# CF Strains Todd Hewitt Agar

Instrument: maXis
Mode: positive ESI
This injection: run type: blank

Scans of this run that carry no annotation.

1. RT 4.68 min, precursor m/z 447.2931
149.0107,7.3% | 170.9981,9.2% | 197.9958,12.4% | 199.0686,8.3% | 210.9221,9.1%
246.0074,12.4% | 258.0977,9.6% | 260.9704,8.1% | 264.9678,7.4% | 281.9986,8.7%
284.0688,8.3% | 291.9462,11.4% | 298.8617,7.9% | 299.9073,9.1% | 301.9627,8.7%
308.9357,7.4% | 312.9424,9.7% | 338.8885,7.9% | 368.7520,8.6% | 389.2492,7.9%
415.4735,9.4% | 447.2923,100.0%

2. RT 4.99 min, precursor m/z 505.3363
109.0250,12.3% | 130.9998,13.5% | 135.1158,10.6% | 157.0194,14.6% | 215.1266,12.3%
252.9816,14.6% | 292.7963,12.9% | 316.9930,12.5% | 332.9354,12.3% | 337.2075,14.8%
341.2314,10.8% | 349.1613,14.0% | 356.9343,11.8% | 362.9840,12.5% | 370.8932,14.4%
377.2488,21.6% | 413.0947,10.6% | 424.9444,11.6% | 430.8289,14.4% | 441.9207,12.3%
452.1003,12.7% | 505.3385,100.0%

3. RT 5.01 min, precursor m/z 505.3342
135.0003,9.9% | 220.9652,8.7% | 237.9829,12.0% | 246.9971,10.4% | 247.8665,8.5%
259.9857,10.1% | 265.0166,12.7% | 280.9349,9.4% | 287.9556,11.1% | 307.9759,9.5%
310.0062,8.5% | 311.8465,9.7% | 317.9494,11.6% | 336.0186,10.4% | 340.0060,9.7%
356.9306,8.9% | 368.0999,11.6% | 378.0872,9.4% | 392.9581,9.9% | 461.8191,9.4%
503.2870,8.9% | 505.3352,100.0%

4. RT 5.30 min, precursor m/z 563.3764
234.1768,11.4% | 261.9508,17.9% | 264.9193,12.8% | 274.9657,11.0% | 345.8849,14.7%
351.0692,11.7% | 375.9522,11.4% | 376.9550,15.4% | 378.9416,12.4% | 384.8777,11.0%
392.9932,12.8% | 396.8846,11.4% | 406.9596,11.0% | 409.2527,11.9% | 413.9352,12.6%
423.5068,12.8% | 458.8329,13.5% | 473.0145,11.2% | 482.1288,12.1% | 489.1470,11.7%
561.3167,11.0% | 563.3759,100.0%

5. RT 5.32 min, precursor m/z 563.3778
134.9635,8.6% | 166.9851,7.2% | 224.9489,9.7% | 227.0259,7.9% | 255.1302,7.4%
260.9869,7.7% | 271.0083,8.7% | 298.9310,9.0% | 302.8829,9.9% | 307.0314,11.0%
335.9204,8.4% | 340.9930,8.7% | 356.9421,9.0% | 358.9204,7.7% | 363.9243,9.2%
368.0163,7.9% | 398.9355,8.7% | 411.2628,8.9% | 430.9425,8.2% | 460.1633,7.4%
486.1233,7.7% | 563.3777,100.0%

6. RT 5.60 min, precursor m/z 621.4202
115.0337,8.0% | 141.1338,12.2% | 151.0023,9.8% | 162.0458,8.2% | 196.9984,8.2%
201.0677,10.6% | 339.1592,7.6% | 352.9936,10.8% | 366.9598,9.5% | 389.0305,8.8%
393.7737,7.7% | 404.9967,8.2% | 413.9391,8.5% | 414.8860,8.0% | 418.9289,11.3%
419.9508,8.4% | 429.4388,8.8% | 493.1604,8.5% | 493.9465,7.7% | 497.5229,10.9%
599.9443,7.7% | 621.4161,100.0%

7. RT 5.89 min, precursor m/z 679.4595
117.0876,11.8% | 175.1327,10.6% | 224.9724,12.4% | 278.9590,9.3% | 295.2094,9.9%
430.0326,11.1% | 459.9281,11.8% | 466.9637,8.8% | 467.9609,9.1% | 473.7499,8.2%
482.0679,9.5% | 490.9955,9.5% | 492.7370,8.8% | 522.5236,10.0% | 529.0055,9.7%
536.0334,12.2% | 538.9001,8.8% | 549.1985,8.4% | 549.8276,9.5% | 601.1578,8.2%
641.0300,8.8% | 679.4600,100.0%

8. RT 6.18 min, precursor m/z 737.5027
135.0027,12.1% | 221.0746,12.5% | 245.0453,12.1% | 249.0730,19.9% | 262.9786,10.7%
272.0925,9.8% | 360.1582,10.7% | 361.2554,10.1% | 366.2335,11.2% | 368.0276,12.1%
368.9702,10.1% | 380.9493,11.0% | 426.2939,10.3% | 434.3477,14.1% | 452.8914,9.8%
453.8607,11.6% | 496.0174,11.0% | 512.0483,10.1% | 523.0742,11.0% | 528.9101,9.8%
614.2578,11.6% | 737.5025,100.0%

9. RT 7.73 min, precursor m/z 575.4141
107.9669,11.0% | 110.9849,16.7% | 139.0704,15.4% | 163.0523,12.3% | 164.9336,16.7%
175.0356,13.3% | 176.0679,12.8% | 192.0386,11.0% | 243.0173,14.6% | 245.9422,12.0%
283.0280,8.1% | 303.0972,20.9% | 317.9352,8.6% | 394.1136,16.2% | 396.9840,8.9%
441.9918,14.6% | 501.0773,11.2% | 529.3351,9.4% | 530.2778,9.9% | 558.0487,9.1%
573.4077,16.5% | 575.4124,100.0%

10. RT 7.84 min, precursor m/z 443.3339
98.9844,7.2% | 150.8070,5.8% | 157.1015,9.1% | 162.0561,8.4% | 176.0653,7.3%
184.1189,8.9% | 186.1123,8.2% | 222.8900,7.3% | 230.8848,6.5% | 247.2032,10.4%
248.8782,11.3% | 254.8187,7.5% | 265.0844,7.5% | 280.9447,7.5% | 289.9626,10.6%
308.9106,9.2% | 345.1607,8.5% | 357.1407,8.5% | 369.3288,10.4% | 385.2055,6.5%
441.2854,9.6% | 443.3360,100.0%

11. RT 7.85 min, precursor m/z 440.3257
96.0906,54.9% | 107.0990,73.2% | 133.0805,61.0% | 134.0917,61.0% | 161.0277,78.0%
176.0600,100.0% | 186.1096,56.1% | 201.9625,53.7% | 229.0880,65.9% | 243.9260,59.8%
301.1102,61.0% | 306.1572,68.3% | 326.9015,56.1% | 327.8727,70.8% | 334.0497,75.6%
343.2281,69.5% | 357.1407,93.9% | 382.2032,82.9% | 383.0081,63.4% | 385.1978,54.9%
421.3654,63.4% | 438.1340,56.1%

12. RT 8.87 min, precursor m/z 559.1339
87.0417,15.2% | 96.9246,12.4% | 120.0054,11.0% | 123.0824,11.0% | 199.1335,12.7%
203.1256,11.8% | 218.9134,10.3% | 224.0612,10.1% | 245.0765,9.9% | 277.0502,10.8%
284.8841,12.4% | 288.8876,10.1% | 299.0925,9.5% | 301.0554,9.3% | 340.8352,13.9%
351.2896,9.3% | 375.0938,10.8% | 473.3354,11.6% | 498.4556,11.6% | 519.9193,11.2%
557.3794,9.9% | 559.1282,100.0%

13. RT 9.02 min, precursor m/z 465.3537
162.0536,7.0% | 177.0691,7.4% | 225.1126,9.4% | 284.8199,11.9% | 284.9676,9.0%
291.1725,8.1% | 297.1425,6.1% | 299.0921,10.3% | 301.2137,9.0% | 311.0894,10.6%
336.9920,6.7% | 353.2315,27.8% | 354.2334,18.4% | 368.3476,9.9% | 390.4084,8.8%
392.8593,4.5% | 393.2022,10.1% | 425.3049,8.1% | 460.2053,5.0% | 465.3527,100.0%

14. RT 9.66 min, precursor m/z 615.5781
87.0461,19.4% | 176.0601,11.5% | 177.0718,15.2% | 210.0744,13.0% | 233.9732,15.8%
249.1512,11.8% | 298.1544,15.2% | 299.1954,11.8% | 329.2448,42.8% | 330.2418,16.1%
344.7621,13.0% | 429.2375,12.1% | 451.3777,12.4% | 505.1661,14.9% | 513.4209,12.4%
548.5700,11.8% | 572.9157,14.4% | 588.8897,13.2% | 599.2392,14.4% | 612.9081,16.6%
613.3957,18.6% | 615.5781,100.0%

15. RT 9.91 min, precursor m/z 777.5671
115.0912,13.2% | 117.0900,15.9% | 131.0396,12.5% | 142.9604,12.3% | 175.1338,23.6%
201.1043,13.9% | 203.1250,12.7% | 215.1495,16.8% | 244.1617,17.6% | 291.2263,25.0%
340.7792,13.5% | 343.9278,12.5% | 357.1440,13.7% | 366.2365,14.9% | 467.2124,15.6%
482.0848,13.2% | 495.2859,12.7% | 505.3217,17.8% | 579.9930,13.0% | 608.5739,12.5%
712.1409,13.9% | 777.5701,100.0%

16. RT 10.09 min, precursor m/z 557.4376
105.0721,13.7% | 158.9635,12.3% | 163.0549,10.3% | 184.8864,31.7% | 184.9806,11.3%
213.1631,11.3% | 226.9509,10.1% | 235.0511,10.7% | 243.8580,10.1% | 272.9852,12.5%
284.8122,16.6% | 346.7918,12.9% | 355.0029,13.5% | 355.2801,12.9% | 391.3167,13.9%
431.2831,11.1% | 469.3085,10.3% | 492.7906,10.5% | 505.2737,10.7% | 554.3686,11.3%
555.3379,11.9% | 557.4379,100.0%

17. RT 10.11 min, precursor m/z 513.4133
116.0062,8.4% | 135.0028,7.9% | 156.1887,8.7% | 170.1702,9.9% | 175.0305,8.0%
176.0600,7.6% | 181.1052,7.9% | 184.8889,12.6% | 185.8849,6.6% | 190.9220,7.0%
228.2347,7.0% | 258.9485,6.6% | 283.2592,6.4% | 301.8046,8.0% | 307.8054,6.8%
311.2890,9.1% | 338.3297,7.2% | 370.2279,6.8% | 471.1022,7.7% | 473.3140,7.0%
511.3878,7.2% | 513.4139,100.0%

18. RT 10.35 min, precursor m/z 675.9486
87.0553,43.4% | 105.0677,44.8% | 131.0701,41.2% | 157.1190,41.9% | 175.1286,40.4%
177.1154,97.8% | 206.1396,49.3% | 208.0332,45.6% | 255.1580,42.6% | 284.8186,41.9%
342.7737,83.1% | 343.1320,47.1% | 411.7778,42.6% | 487.3324,42.6% | 507.1645,47.8%
510.8377,52.2% | 551.6558,44.8% | 560.3088,42.6% | 564.5102,78.7% | 610.9744,41.2%
673.9922,46.3% | 675.9465,100.0%

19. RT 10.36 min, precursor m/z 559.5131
95.0856,17.9% | 161.0250,16.2% | 184.8845,29.6% | 186.8858,16.2% | 198.0124,15.7%
199.0348,16.2% | 207.1196,17.7% | 209.1530,20.8% | 284.8109,26.5% | 296.9042,14.8%
304.9892,20.5% | 314.1460,16.0% | 337.0280,17.1% | 352.8964,15.1% | 358.0086,15.4%
457.2743,14.8% | 515.3214,14.8% | 544.6974,16.2% | 557.3669,17.1% | 557.4418,34.2%
557.4796,16.2% | 559.5164,100.0%

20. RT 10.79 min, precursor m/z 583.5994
80.9492,51.2% | 190.8970,76.0% | 192.0413,56.0% | 204.0615,52.0% | 240.2393,56.0%
244.1622,52.8% | 281.2116,59.2% | 281.2958,76.0% | 282.2792,100.0% | 283.2617,45.6%
283.2923,80.8% | 299.3079,90.4% | 300.9793,50.4% | 327.3369,56.8% | 328.8456,49.6%
329.1557,48.0% | 406.8157,48.0% | 416.7677,48.0% | 417.8967,52.0% | 537.5381,97.6%
538.5420,64.0% | 554.3497,49.6%

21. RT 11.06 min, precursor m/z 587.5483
80.9471,7.6% | 90.9768,7.8% | 117.0895,7.0% | 158.9624,7.1% | 181.9481,7.9%
185.8896,7.6% | 199.1287,12.6% | 213.0492,7.8% | 216.9230,8.0% | 226.9454,10.8%
247.1371,7.8% | 324.1284,7.3% | 337.9554,6.9% | 347.8021,7.3% | 401.2484,7.6%
429.2758,9.0% | 432.5088,6.9% | 459.3392,7.6% | 561.0992,6.7% | 565.8890,8.6%
585.4825,7.0% | 587.5455,100.0%

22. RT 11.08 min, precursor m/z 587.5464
130.1565,5.8% | 176.0713,6.4% | 190.9044,8.3% | 216.9184,15.9% | 226.9481,7.9%
228.9157,7.5% | 268.9557,5.8% | 273.1942,7.9% | 285.7994,6.2% | 301.2057,6.3%
339.9130,6.3% | 344.7719,6.0% | 382.9991,6.4% | 404.2519,5.8% | 460.3402,6.7%
517.0514,6.2% | 519.2507,6.0% | 553.8653,6.5% | 573.3894,5.9% | 585.5250,10.9%
585.6081,6.4% | 587.5466,100.0%

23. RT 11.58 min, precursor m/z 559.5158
82.9445,13.9% | 120.9869,16.3% | 158.9621,37.1% | 176.0636,23.2% | 200.9503,11.5%
218.9155,15.1% | 225.1030,15.1% | 226.9462,11.5% | 228.9520,13.2% | 244.8422,11.0%
306.2434,14.4% | 337.9553,12.0% | 354.9941,14.1% | 389.0769,16.3% | 427.3068,11.0%
429.2816,12.9% | 439.9657,12.4% | 457.2737,15.1% | 496.9590,14.6% | 538.3544,13.2%
557.4279,12.7% | 559.5137,100.0%

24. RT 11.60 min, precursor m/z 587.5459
93.0055,11.1% | 132.9865,9.6% | 135.0032,14.3% | 174.0476,11.6% | 175.0369,14.1%
176.0612,22.5% | 177.1296,12.2% | 181.9488,13.5% | 200.9492,10.5% | 211.0431,12.6%
216.9220,13.3% | 223.8969,12.9% | 226.9512,26.1% | 249.9326,14.6% | 284.2627,10.5%
295.2055,14.3% | 326.8722,15.0% | 332.8512,12.0% | 447.2934,11.1% | 551.2167,10.3%
566.2201,9.9% | 587.5478,100.0%

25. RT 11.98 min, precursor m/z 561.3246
175.0354,14.1% | 176.0943,14.8% | 199.1360,15.7% | 232.9070,13.0% | 243.9384,18.8%
249.2547,12.8% | 280.2753,16.4% | 282.2823,13.5% | 308.2827,14.4% | 313.1781,14.6%
347.2431,13.7% | 350.2763,13.7% | 354.9462,15.7% | 428.9984,14.6% | 464.1199,13.9%
515.3218,20.2% | 516.3165,20.0% | 558.4554,14.1% | 559.3810,100.0% | 559.5175,77.6%
559.6508,12.8% | 561.3263,91.0%

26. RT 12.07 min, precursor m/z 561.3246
148.9333,12.4% | 158.9620,14.7% | 161.0204,14.9% | 162.0499,12.4% | 175.0383,12.4%
184.8945,14.9% | 200.8596,11.7% | 253.8742,11.3% | 282.2805,24.1% | 309.9013,15.9%
310.0973,13.1% | 357.1448,19.5% | 371.1538,15.4% | 438.1886,12.4% | 453.0860,14.0%
457.2803,14.3% | 461.3452,14.3% | 515.3179,14.3% | 559.2075,12.2% | 559.3816,50.6%
559.5188,100.0% | 561.3231,67.3%

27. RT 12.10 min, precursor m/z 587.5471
90.9782,19.7% | 120.0010,8.7% | 158.9604,18.3% | 162.0487,13.5% | 176.0689,10.4%
184.9770,9.7% | 198.9932,10.9% | 216.9191,21.7% | 226.9489,21.2% | 289.0126,11.3%
298.0414,9.9% | 315.1942,9.7% | 319.9875,9.9% | 341.8489,9.2% | 451.9993,9.0%
458.8465,8.9% | 459.3203,12.7% | 481.3225,11.0% | 553.8352,12.7% | 585.4714,15.1%
585.5254,8.9% | 587.5547,100.0%

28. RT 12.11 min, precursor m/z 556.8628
82.9467,41.9% | 87.0454,34.8% | 88.0506,52.2% | 177.0720,36.1% | 190.9026,34.8%
216.9227,89.0% | 226.9506,100.0% | 317.9247,41.9% | 328.2008,35.5% | 356.1725,41.3%
357.0134,43.2% | 365.1540,36.1% | 415.1826,41.3% | 458.1739,37.4% | 462.0031,36.1%
473.0456,45.2% | 488.7874,38.7% | 553.3488,36.1% | 553.8630,41.9% | 554.3380,55.5%
554.4319,55.5% | 554.5091,39.4%

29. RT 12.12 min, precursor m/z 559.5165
84.9666,18.7% | 158.9635,39.5% | 188.9189,17.0% | 195.0030,18.0% | 200.9626,17.2%
215.0915,13.9% | 216.9195,21.3% | 221.0241,14.4% | 226.8458,13.4% | 226.9534,20.3%
231.0358,13.4% | 254.9837,15.7% | 285.0078,20.8% | 286.0357,16.7% | 432.9315,16.0%
439.8959,15.4% | 498.4504,13.9% | 513.3756,14.2% | 515.3182,33.7% | 516.3179,16.0%
557.4349,28.6% | 559.5143,100.0%

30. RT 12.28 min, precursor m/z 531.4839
90.9762,20.4% | 134.0178,10.4% | 135.0028,11.0% | 148.9328,10.0% | 158.9629,50.5%
159.9646,11.4% | 162.0153,13.4% | 162.0456,20.4% | 175.0351,10.0% | 176.0636,11.2%
211.0316,11.6% | 226.9492,22.2% | 233.9848,11.6% | 234.0244,10.0% | 244.0559,12.2%
322.9662,11.8% | 404.1845,12.8% | 470.8717,11.6% | 500.3331,10.8% | 529.3978,11.8%
529.8049,12.6% | 531.4866,100.0%

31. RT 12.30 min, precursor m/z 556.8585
161.0145,43.1% | 162.0482,38.1% | 176.0623,36.9% | 216.9164,59.4% | 216.9581,38.7%
226.9491,100.0% | 261.1756,35.0% | 272.0032,45.0% | 285.0140,41.9% | 311.2912,36.9%
316.2811,35.6% | 327.2019,37.5% | 334.9653,36.3% | 354.0697,35.0% | 356.8207,33.7%
425.2056,35.6% | 509.5133,58.7% | 535.3055,38.7% | 553.3482,49.4% | 553.8334,33.7%
554.3665,51.3% | 555.2471,36.9%

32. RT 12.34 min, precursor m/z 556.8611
124.1144,46.5% | 134.9980,32.7% | 158.9644,38.4% | 170.9593,40.9% | 176.0701,44.7%
200.9469,46.5% | 203.1254,38.4% | 216.9256,40.9% | 218.9397,40.3% | 226.9482,100.0%
261.1634,35.2% | 286.0662,40.9% | 288.0973,37.7% | 291.9975,44.0% | 294.9353,34.0%
327.2124,35.8% | 350.9839,39.6% | 352.8948,65.4% | 491.9258,37.7% | 553.4747,41.5%
554.3738,56.0% | 554.9020,37.1%

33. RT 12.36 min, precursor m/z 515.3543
107.9713,21.9% | 117.9413,16.4% | 135.0029,13.7% | 155.1050,13.5% | 158.9637,14.0%
158.9813,16.6% | 162.0540,12.8% | 164.0390,13.7% | 176.0644,64.6% | 191.9866,14.0%
226.9457,37.4% | 276.0092,14.2% | 281.0022,13.0% | 284.2942,15.4% | 295.1864,16.4%
322.0681,12.8% | 445.2377,14.7% | 469.3118,16.6% | 470.3262,14.2% | 473.2754,13.7%
513.4010,15.2% | 515.3538,100.0%

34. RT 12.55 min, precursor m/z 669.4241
145.0832,17.1% | 157.1232,12.3% | 172.0309,14.7% | 176.0645,12.8% | 203.1235,13.5%
208.0956,16.4% | 226.9489,100.0% | 235.9099,16.1% | 260.9414,16.9% | 271.9925,15.2%
287.9978,15.4% | 298.9669,12.8% | 299.9749,12.3% | 312.3048,15.2% | 331.1911,13.5%
355.3416,12.5% | 362.9286,13.3% | 362.9593,13.7% | 467.1935,16.6% | 511.5549,12.5%
537.5370,13.3% | 667.5834,15.4%

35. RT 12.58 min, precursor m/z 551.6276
157.0802,36.7% | 158.0159,38.1% | 160.0340,47.5% | 176.0647,43.9% | 177.1099,34.5%
185.8830,43.2% | 194.9958,36.0% | 216.9192,41.7% | 218.9118,35.3% | 260.8623,41.7%
282.2968,56.1% | 298.3410,35.3% | 312.9311,41.0% | 366.1919,33.8% | 368.8559,38.8%
383.1021,38.8% | 414.2514,33.8% | 443.2968,40.3% | 481.2671,38.8% | 484.3405,38.8%
537.7516,43.9% | 551.6235,100.0%

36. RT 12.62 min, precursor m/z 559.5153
90.9762,17.7% | 158.9623,15.6% | 162.0480,31.1% | 163.0670,13.9% | 167.1026,14.5%
184.9853,14.2% | 196.9896,14.5% | 201.1153,19.8% | 215.9839,15.8% | 216.0219,15.0%
216.9182,19.8% | 218.9200,15.0% | 226.9497,54.7% | 268.8222,16.4% | 311.9893,16.6%
316.8857,15.3% | 374.9806,17.4% | 426.1117,15.0% | 515.3196,18.0% | 530.3400,15.6%
557.4365,15.0% | 559.5165,100.0%

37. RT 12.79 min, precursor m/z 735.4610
157.1218,25.8% | 158.9638,28.4% | 176.0710,25.2% | 200.9521,21.0% | 206.8972,25.8%
207.9537,16.1% | 226.9503,52.2% | 311.9242,19.4% | 313.0558,16.1% | 347.0217,24.8%
351.1185,22.6% | 362.9227,32.3% | 363.9321,20.6% | 382.9156,16.5% | 405.9547,20.0%
449.8973,17.4% | 467.2005,16.5% | 542.3959,19.7% | 605.3681,17.7% | 733.4879,16.1%
733.5466,24.5% | 735.4559,100.0%

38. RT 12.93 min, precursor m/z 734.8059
90.9749,20.8% | 117.0921,25.4% | 120.9870,20.5% | 176.0597,55.7% | 179.1248,23.5%
186.1255,26.5% | 215.0998,26.1% | 216.9201,26.1% | 218.9185,29.9% | 226.9482,100.0%
242.2766,26.1% | 263.1229,20.8% | 270.9812,32.2% | 388.2385,22.0% | 441.9447,20.8%
462.9464,25.4% | 471.9292,22.7% | 492.9966,22.4% | 501.8105,26.9% | 514.9659,29.5%
732.4883,22.7% | 732.5768,23.5%

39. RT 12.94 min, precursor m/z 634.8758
89.0680,20.9% | 158.9616,23.6% | 161.0174,15.9% | 162.0177,18.6% | 162.0513,23.9%
176.0634,21.5% | 192.0379,16.5% | 194.0487,18.6% | 218.0868,16.5% | 226.9501,100.0%
256.9104,20.9% | 269.0061,18.0% | 278.0393,16.5% | 286.9603,16.8% | 296.9601,20.3%
310.0471,18.0% | 342.7633,21.5% | 360.9934,17.1% | 362.9222,17.7% | 376.3331,16.2%
632.4146,33.9% | 632.5706,19.8%

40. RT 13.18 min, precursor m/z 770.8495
90.9819,10.0% | 140.9567,8.5% | 158.9621,32.3% | 178.8830,10.2% | 200.9487,16.1%
226.9507,100.0% | 286.0389,11.0% | 298.0214,9.0% | 303.9002,8.6% | 349.8669,9.5%
351.8927,11.2% | 362.9253,47.8% | 363.9269,9.3% | 420.8943,15.5% | 430.8624,8.8%
430.9136,18.8% | 431.9236,8.8% | 440.1667,8.6% | 498.8977,12.8% | 566.8915,12.5%
685.4363,12.2% | 727.4160,8.6%

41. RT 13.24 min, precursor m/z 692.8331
82.9447,9.2% | 90.9736,22.9% | 130.9450,9.0% | 158.9631,21.1% | 200.9493,13.6%
216.9230,20.4% | 218.9169,8.8% | 226.7917,14.9% | 226.9114,12.1% | 226.9504,100.0%
294.8643,13.8% | 294.9466,11.0% | 298.0269,9.7% | 352.9013,14.9% | 355.8716,10.3%
362.9219,18.5% | 368.7899,10.6% | 420.8831,15.4% | 423.8829,9.2% | 447.2853,9.9%
479.4041,9.5% | 504.7722,10.6%
